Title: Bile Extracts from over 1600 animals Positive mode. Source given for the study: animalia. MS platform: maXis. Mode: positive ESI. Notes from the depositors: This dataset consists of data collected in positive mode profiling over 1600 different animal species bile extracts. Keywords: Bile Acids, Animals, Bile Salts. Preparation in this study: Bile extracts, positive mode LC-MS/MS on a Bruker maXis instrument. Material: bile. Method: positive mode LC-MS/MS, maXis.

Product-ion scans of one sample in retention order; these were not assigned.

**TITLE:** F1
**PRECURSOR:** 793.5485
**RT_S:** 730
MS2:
146.984=287
184.074=185
200.952=166
226.957=336
542.490=936
543.413=84
543.489=294
666.479=1000
667.497=559
668.466=144
725.429=108
725.550=701
726.564=306
727.553=112

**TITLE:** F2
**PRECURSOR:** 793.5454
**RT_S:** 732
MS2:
146.984=290
158.962=120
184.071=143
200.951=145
226.953=421
542.492=1000
543.487=363
666.343=109
666.474=938
667.427=148
667.481=424
725.465=131
725.554=833
726.558=409

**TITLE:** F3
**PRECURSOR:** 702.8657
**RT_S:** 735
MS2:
158.966=228
184.074=948
185.080=60
226.952=1000
227.958=48
294.940=59
362.924=112
430.917=72

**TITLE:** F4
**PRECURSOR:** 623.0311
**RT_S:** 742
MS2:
290.932=87
331.958=133
351.963=104
393.970=114
413.976=114
415.963=110
455.992=141
457.985=73
476.000=202
477.987=280
540.008=1000
541.012=114
558.010=278
623.033=720

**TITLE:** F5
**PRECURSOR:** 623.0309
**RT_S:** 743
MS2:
289.947=90
351.962=91
353.960=77
393.970=187
413.983=102
415.976=143
455.950=108
455.989=91
475.996=206
477.989=437
540.005=1000
541.012=101
558.012=292
623.032=870

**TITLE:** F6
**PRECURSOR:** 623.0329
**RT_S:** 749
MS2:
289.945=113
331.948=118
351.965=53
393.974=208
413.981=138
415.972=177
455.986=243
475.992=200
477.990=439
478.994=57
540.006=1000
541.006=138
558.019=322
623.033=997

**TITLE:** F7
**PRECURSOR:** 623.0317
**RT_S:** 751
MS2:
289.948=105
331.955=98
351.961=96
393.972=225
413.971=127
415.972=190
455.984=224
457.982=94
475.998=250
477.993=403
540.008=1000
541.008=145
558.019=309
623.035=877

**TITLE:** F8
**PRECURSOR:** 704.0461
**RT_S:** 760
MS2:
184.075=694
185.077=77
534.033=49
602.035=85
643.914=121
644.015=1000
644.954=84
645.018=189

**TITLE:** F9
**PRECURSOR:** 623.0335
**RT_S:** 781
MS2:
331.954=139
351.961=94
393.973=277
413.978=155
415.973=137
455.985=194
457.986=77
475.996=253
477.991=476
478.980=65
540.006=1000
541.009=122
558.018=356
623.033=941

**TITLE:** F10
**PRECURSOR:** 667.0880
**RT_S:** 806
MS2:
477.998=60
540.009=90
602.002=44
621.917=45
622.032=1000
622.959=49
623.013=104
623.041=121
624.046=47

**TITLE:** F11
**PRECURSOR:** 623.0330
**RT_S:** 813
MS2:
289.947=97
331.956=124
351.959=73
393.970=255
413.977=165
415.971=134
455.988=182
457.986=58
475.995=273
477.992=405
540.007=1000
541.005=121
558.019=353
623.031=901

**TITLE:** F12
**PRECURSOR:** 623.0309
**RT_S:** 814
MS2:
289.945=60
331.953=115
351.964=101
393.968=238
413.976=159
415.973=162
455.989=208
457.983=64
475.989=192
477.990=377
540.007=1000
541.013=118
558.019=338
623.033=834

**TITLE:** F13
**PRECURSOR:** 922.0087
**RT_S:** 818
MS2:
133.987=45
184.036=42
513.878=44
565.956=40
644.022=118
789.995=58
922.016=1000

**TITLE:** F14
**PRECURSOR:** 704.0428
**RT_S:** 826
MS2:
602.042=116
622.022=52
643.890=90
644.005=1000
645.007=140
685.944=56

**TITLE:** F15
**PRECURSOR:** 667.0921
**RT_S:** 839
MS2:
477.993=102
540.008=86
621.874=43
621.908=55
622.033=1000
622.943=50
623.033=211
624.037=47
